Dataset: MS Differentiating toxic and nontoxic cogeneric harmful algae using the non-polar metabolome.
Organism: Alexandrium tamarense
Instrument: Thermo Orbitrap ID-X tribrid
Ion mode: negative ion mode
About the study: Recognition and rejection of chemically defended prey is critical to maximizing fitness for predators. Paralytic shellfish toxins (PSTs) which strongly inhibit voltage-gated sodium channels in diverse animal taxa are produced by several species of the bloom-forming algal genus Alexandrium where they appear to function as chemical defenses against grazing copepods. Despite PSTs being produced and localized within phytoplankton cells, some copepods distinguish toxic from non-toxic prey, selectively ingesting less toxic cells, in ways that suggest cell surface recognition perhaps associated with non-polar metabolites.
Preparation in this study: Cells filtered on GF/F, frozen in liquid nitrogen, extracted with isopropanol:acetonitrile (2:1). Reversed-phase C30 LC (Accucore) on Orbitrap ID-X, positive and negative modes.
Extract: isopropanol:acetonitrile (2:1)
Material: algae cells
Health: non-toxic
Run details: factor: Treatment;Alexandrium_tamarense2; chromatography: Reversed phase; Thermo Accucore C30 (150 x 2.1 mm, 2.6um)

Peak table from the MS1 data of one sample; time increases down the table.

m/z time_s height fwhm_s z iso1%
1069.536 168 1.8e5 4 - -
1013.548 168 1.8e5 2 - -
700.456 168 1.6e5 8 - -
800.532 168 1.5e5 3 - -
807.637 168 1.3e5 3 - -
780.473 169 4.1e5 3 1 49
656.466 169 1.9e5 4 - -
299.099 169 1.4e5 4 - -
1565.964 169 1.4e5 10 - -
466.399 169 1.3e5 4 - -
523.474 169 6.4e5 3 - -
833.509 169 3.5e5 4 1 46
734.483 169 2.7e5 2 - -
702.480 169 2.5e5 2 - -
667.422 169 2.0e5 4 1 54
859.546 169 1.4e5 3 - -
451.416 169 1.3e5 3 - -
767.451 169 1.2e5 8 - -
831.526 169 1.2e5 3 - -
891.657 169 1.2e5 3 - -
715.418 170 6.1e5 3 1 42
825.471 170 5.7e5 3 1 59
862.548 170 5.5e5 3 1 52
541.412 170 3.6e5 4 1 42
1771.034 170 3.1e5 2 - -
683.474 170 2.5e5 7 - -
637.432 170 2.1e5 4 - -
970.666 170 2.0e5 6 - -
621.437 170 1.8e5 6 - -
744.454 170 1.7e5 3 - -
882.578 170 1.7e5 6 - -
595.530 170 1.6e5 6 - -
673.468 170 1.5e5 4 - -
749.594 170 1.4e5 6 - -
697.468 170 1.4e5 6 - -
817.466 170 1.3e5 4 - -
636.529 170 1.2e5 9 - -
931.689 170 6.6e5 4 1 52
634.468 170 4.0e5 5 1 53
733.490 170 1.7e5 16 - -
695.583 170 1.7e5 19 - -
650.463 170 1.7e5 3 - -
641.417 170 1.5e5 3 - -
727.500 170 1.2e5 5 - -
1117.542 171 2.9e5 6 - -
523.417 171 1.4e5 3 - -
949.699 171 1.4e5 2 - -
788.486 172 4.5e5 4 - -
767.475 172 4.2e5 4 - -
1726.041 172 3.7e5 5 1 122
868.486 172 2.8e5 5 - -
756.527 172 2.0e5 4 - -
996.537 172 1.9e5 5 - -
957.559 172 6.6e5 4 1 68
839.564 172 5.9e5 4 - -
1491.919 172 2.6e5 2 1 87
590.446 172 2.4e5 4 1 48
655.396 172 2.0e5 4 - -
806.917 172 1.9e5 4 - -
957.705 172 1.6e5 3 - -
1851.021 172 1.4e5 4 - -
767.463 172 1.3e5 6 - -
768.478 173 3.6e5 4 - -
783.506 173 3.0e5 6 - -
1535.956 173 2.4e5 3 - -
820.475 173 1.9e5 6 - -
969.664 173 1.7e5 6 - -
1020.554 173 1.6e5 4 1 61
820.122 173 1.5e5 3 - -
1916.125 173 5.7e5 4 1 171
580.339 173 5.0e5 3 - -
173.436 173 4.3e5 6 - -
806.452 173 3.7e5 6 - -
563.431 173 3.7e5 4 1 38
724.501 173 3.3e5 4 1 64
426.367 173 3.0e5 9 - -
533.459 173 2.2e5 9 - -
727.455 173 1.9e5 13 - -
785.429 173 1.8e5 4 - -
925.463 173 1.6e5 4 - -
735.505 173 1.4e5 15 - -
1037.240 173 1.2e5 4 - -
565.483 174 5.7e5 21 - -
861.483 174 5.0e5 4 1 45
680.511 174 3.7e5 4 1 53
761.488 174 3.5e5 5 - -
840.567 174 3.1e5 4 - -
740.532 174 2.7e5 3 - -
958.544 174 1.5e5 5 - -
727.437 174 1.4e5 4 - -
665.381 174 1.4e5 2 - -
447.276 174 1.4e5 7 - -
452.383 174 1.3e5 2 - -
994.577 174 1.3e5 3 - -
638.508 174 1.2e5 5 - -
451.416 174 1.2e5 6 - -
662.464 174 3.2e5 4 - -
803.197 174 3.1e5 3 1 60
844.562 174 2.9e5 3 - -
703.456 174 2.7e5 4 - -
1118.545 174 1.9e5 5 - -
715.479 174 1.7e5 6 - -
679.396 174 1.3e5 2 - -
695.428 174 1.2e5 5 - -
639.448 175 5.7e5 4 1 40
625.385 175 5.6e5 4 1 32
158.975 175 5.1e5 3 - -
860.590 175 5.0e5 11 - -
1027.564 175 3.8e5 3 1 77
950.600 175 3.3e5 4 1 58
637.386 175 3.1e5 4 1 55
589.447 175 3.1e5 4 - -
563.504 175 3.0e5 13 - -
679.552 175 2.7e5 6 - -
680.474 175 2.6e5 4 1 60
597.510 175 2.3e5 5 - -
1939.136 175 1.8e5 2 1 68
751.609 175 1.7e5 7 - -
701.440 175 1.5e5 8 - -
653.500 175 1.3e5 5 - -
403.307 175 1.3e5 6 - -
670.441 175 1.2e5 5 - -
521.459 175 4.0e5 8 1 48
787.467 175 3.8e5 4 1 47
566.487 175 2.4e5 14 - -
611.525 175 2.2e5 4 - -
695.547 175 2.1e5 7 - -
927.533 175 1.8e5 2 1 54
779.605 175 1.2e5 6 - -
664.451 175 1.2e5 7 - -
867.559 176 4.5e5 6 1 51
493.427 176 2.1e5 8 - -
463.416 176 1.9e5 3 - -
667.552 176 1.8e5 13 1 66
683.293 176 1.5e5 4 - -
789.537 176 1.3e5 3 - -
482.430 176 1.2e5 7 - -
345.104 176 1.2e5 7 - -
423.384 176 1.2e5 6 - -
655.413 177 2.4e5 4 - -
711.423 177 2.2e5 4 - -
547.475 177 1.6e5 7 - -
739.455 177 1.4e5 7 - -
969.536 177 1.4e5 3 - -
770.543 177 1.3e5 3 - -
664.479 177 5.7e5 4 1 36
1002.689 177 3.4e5 4 1 69
778.457 177 3.2e5 4 1 54
1047.552 177 3.1e5 3 1 82
732.467 177 2.8e5 3 1 57
689.500 177 2.4e5 4 - -
560.398 177 2.0e5 3 - -
409.369 177 1.9e5 7 - -
999.536 177 1.4e5 3 - -
710.503 177 1.3e5 4 - -
525.490 177 1.3e5 4 - -
462.359 178 5.8e5 6 1 26
705.429 178 5.1e5 4 1 57
565.447 178 4.0e5 4 1 40
467.447 178 3.4e5 7 1 34
623.452 178 3.1e5 4 1 65
876.585 178 3.0e5 6 - -
577.483 178 2.8e5 6 1 42
894.551 178 2.4e5 8 - -
749.452 178 2.2e5 3 - -
881.575 178 1.7e5 4 - -
654.450 178 1.3e5 4 - -
535.438 178 1.2e5 4 - -
883.483 178 7.6e5 3 1 48
579.499 178 6.0e5 7 1 32
1255.670 178 3.6e5 4 1 88
853.579 178 3.6e5 3 1 51
806.564 178 2.6e5 4 1 52
691.478 178 2.6e5 5 - -
667.396 178 2.1e5 3 - -
769.466 178 1.3e5 7 - -
913.601 178 1.3e5 3 - -
668.511 179 6.7e5 4 1 40
827.496 179 5.1e5 4 1 58
665.417 179 3.9e5 4 1 48
814.548 179 3.2e5 4 1 61
678.495 179 1.6e5 7 - -
858.574 179 1.2e5 7 - -
465.396 179 6.9e5 6 1 37
696.505 179 6.4e5 4 1 52
953.473 179 5.6e5 3 1 61
1609.992 179 3.2e5 3 1 100
686.477 179 2.7e5 4 1 33
805.467 179 2.5e5 5 - -
658.482 179 2.4e5 3 - -
553.449 179 2.4e5 7 - -
856.485 179 1.8e5 5 - -
883.627 179 1.2e5 4 - -
843.437 179 1.2e5 7 1 54
618.458 180 4.4e5 4 1 37
897.570 180 1.8e5 9 - -
707.474 180 1.4e5 6 - -
828.518 180 1.3e5 4 - -
1732.013 180 5.7e5 3 1 109
1824.077 180 3.6e5 3 1 79
793.490 180 2.7e5 3 1 37
705.471 180 1.6e5 9 - -
1265.983 180 1.4e5 10 - -
346.177 180 1.4e5 4 - -
174.829 180 1.2e5 2 - -
811.537 180 1.2e5 3 - -
695.510 181 4.3e5 7 1 43
940.513 181 3.6e5 3 1 28
651.484 181 2.3e5 6 1 38
172.830 181 1.9e5 3 - -
589.447 181 1.9e5 3 - -
168.836 181 1.8e5 3 - -
539.506 181 2.0e5 7 1 50
941.516 181 1.8e5 3 - -
835.501 181 1.7e5 4 - -
1005.502 181 1.5e5 4 1 68
742.498 181 1.5e5 5 - -
1097.568 181 1.4e5 4 1 73
851.495 182 6.9e5 4 1 52
383.353 182 4.2e5 6 1 24
859.546 182 2.3e5 7 1 36
629.455 182 1.7e5 7 - -
1051.256 182 1.3e5 4 - -
825.549 182 1.2e5 4 - -
967.665 183 5.2e5 5 1 65
613.460 183 1.6e5 4 - -
702.444 183 1.6e5 5 - -
1771.113 183 1.6e5 3 1 67
957.637 183 1.3e5 5 1 60
846.574 183 3.9e5 4 1 50
397.369 183 3.4e5 4 1 30
771.484 183 2.7e5 4 1 49
821.493 183 2.3e5 3 2 62
881.509 183 1.4e5 4 - -
929.549 183 1.2e5 5 - -
423.384 183 1.2e5 5 - -
931.689 184 4.7e5 4 1 66
683.474 184 3.2e5 4 1 35
837.585 184 2.2e5 4 1 49
725.499 184 1.6e5 5 - -
803.495 184 1.4e5 2 - -
781.478 184 4.7e5 4 1 52
883.483 184 2.9e5 3 1 57
802.548 184 2.0e5 3 - -
715.456 184 1.4e5 4 - -
619.436 184 1.3e5 3 - -
750.514 184 1.2e5 4 - -
702.472 185 2.3e5 4 - -
505.333 185 2.2e5 4 1 47
499.321 185 2.1e5 4 - -
797.452 185 1.4e5 7 1 64
612.430 185 1.3e5 6 - -
687.480 185 1.2e5 2 - -
567.499 185 6.0e5 8 - -
816.481 185 4.3e5 4 1 64
704.495 185 4.0e5 3 1 35
678.495 185 2.2e5 4 - -
1612.010 185 2.2e5 2 - -
1687.093 185 2.1e5 3 1 109
605.397 185 1.7e5 3 - -
929.473 185 1.6e5 2 - -
159.975 185 1.5e5 4 - -
725.479 185 1.2e5 10 - -
681.567 185 1.2e5 6 - -
1543.057 186 4.2e5 3 1 103
481.463 186 2.2e5 8 - -
792.515 186 1.5e5 4 - -
291.008 186 1.2e5 14 - -
682.526 186 7.1e5 6 1 47
669.404 186 6.1e5 4 1 64
855.595 186 2.4e5 4 - -
856.598 186 2.2e5 3 - -
283.265 186 2.0e5 5 - -
1592.017 186 1.6e5 3 1 130
1253.774 186 1.5e5 5 - -
858.501 187 7.8e5 4 1 59
788.486 187 6.9e5 4 - -
896.517 187 3.8e5 3 1 64
744.460 187 3.2e5 3 1 43
1673.099 187 3.2e5 3 1 88
795.506 187 2.4e5 3 1 47
760.455 187 2.2e5 4 - -
953.494 187 1.7e5 2 - -
1613.011 187 1.6e5 3 - -
729.516 187 1.4e5 7 - -
867.507 187 1.4e5 3 - -
669.452 188 3.3e5 5 1 47
1254.777 188 2.1e5 3 - -
834.607 188 1.2e5 4 - -
987.534 188 1.2e5 3 - -
848.501 188 1.2e5 4 - -
840.568 188 3.3e5 7 - -
648.484 188 1.2e5 5 - -
939.530 189 7.7e5 4 1 60
729.471 189 6.9e5 6 1 47
662.446 189 4.2e5 4 - -
663.448 189 3.4e5 5 1 36
231.932 189 1.8e5 8 - -
920.647 189 1.2e5 5 1 83
593.406 189 7.4e5 5 1 46
574.414 189 4.2e5 4 1 37
1055.595 189 4.2e5 4 1 62
703.456 189 3.3e5 4 1 33
647.453 189 2.6e5 5 1 46
1031.596 189 2.3e5 4 1 52
717.495 189 1.5e5 8 1 65
1131.666 189 1.2e5 4 - -
455.354 189 1.2e5 3 - -
796.462 189 1.2e5 3 - -
172.830 189 1.2e5 3 - -
789.495 190 7.7e5 4 - -
641.478 190 6.3e5 3 1 49
195.811 190 4.9e5 3 - -
397.369 190 4.7e5 4 1 35
549.490 190 4.6e5 6 1 29
565.483 190 4.5e5 4 1 34
766.547 190 3.7e5 3 1 62
581.515 190 3.0e5 6 - -
199.805 190 2.9e5 3 - -
619.530 190 2.3e5 3 1 34
775.516 190 2.2e5 5 1 44
1253.824 190 2.0e5 2 1 108
567.462 190 1.9e5 4 - -
173.436 190 1.8e5 10 - -
603.405 190 1.5e5 2 - -
825.472 190 1.3e5 8 - -
579.382 190 1.2e5 3 - -
1527.943 190 7.3e5 3 1 82
686.477 190 6.2e5 3 1 42
831.455 190 5.8e5 3 1 44
651.557 190 4.6e5 9 - -
493.427 190 4.3e5 4 - -
728.459 190 4.2e5 4 1 36
692.421 190 4.1e5 2 - -
741.495 190 3.4e5 4 1 66
955.564 190 3.2e5 4 1 47
551.469 190 3.1e5 4 1 44
621.546 190 3.1e5 4 - -
563.504 190 3.0e5 3 - -
495.370 190 3.0e5 3 - -
649.541 190 2.9e5 4 1 50
769.464 190 2.4e5 4 1 46
568.502 190 2.4e5 14 - -
677.572 190 2.4e5 4 - -
607.567 190 2.3e5 4 - -
595.494 190 2.2e5 4 - -
696.542 190 2.2e5 5 1 36
423.384 190 2.2e5 4 1 41
507.443 190 2.1e5 3 - -
591.499 190 1.9e5 4 1 34
742.444 190 1.6e5 4 1 51
633.546 190 1.4e5 3 - -
293.176 190 1.4e5 4 - -
625.468 190 1.3e5 3 - -
791.511 190 1.3e5 3 - -
691.479 190 1.3e5 4 - -
1614.024 190 1.3e5 2 - -
425.400 190 1.3e5 4 - -
695.547 190 1.2e5 4 - -
1583.981 190 1.2e5 2 1 111
479.448 191 7.1e5 4 1 34
579.499 191 7.1e5 4 1 31
839.564 191 7.1e5 7 - -
453.395 191 6.0e5 5 1 26
664.479 191 6.0e5 3 1 49
711.505 191 4.5e5 4 1 42
665.463 191 3.6e5 3 1 48
411.384 191 3.4e5 3 1 29
650.500 191 3.3e5 4 1 38
481.427 191 3.1e5 4 1 43
665.573 191 2.8e5 9 1 34
577.483 191 2.6e5 3 1 25
693.567 191 2.4e5 6 1 48
691.588 191 2.3e5 7 - -
605.515 191 2.3e5 3 - -
511.438 191 2.2e5 4 - -
914.579 191 1.6e5 4 - -
553.449 191 1.6e5 3 - -
733.574 191 1.6e5 3 1 63
661.577 191 1.5e5 4 - -
608.570 191 1.5e5 4 - -
625.541 191 1.4e5 17 - -
879.503 191 1.4e5 3 - -
692.482 191 1.3e5 6 - -
522.462 191 1.3e5 4 - -
787.467 191 1.2e5 4 - -
591.535 191 1.2e5 6 - -
1535.981 191 7.7e5 3 1 93
479.411 191 4.7e5 6 1 47
1143.633 191 3.9e5 4 1 66
600.430 191 3.3e5 4 1 31
1590.023 191 2.1e5 2 1 123
887.531 191 1.2e5 3 - -
981.580 192 5.5e5 3 1 57
877.216 192 4.3e5 4 1 67
807.482 192 2.9e5 3 1 62
1762.071 192 1.8e5 2 1 72
885.499 193 5.2e5 4 1 46
1689.110 193 4.5e5 3 1 118
1635.064 193 3.6e5 3 1 95
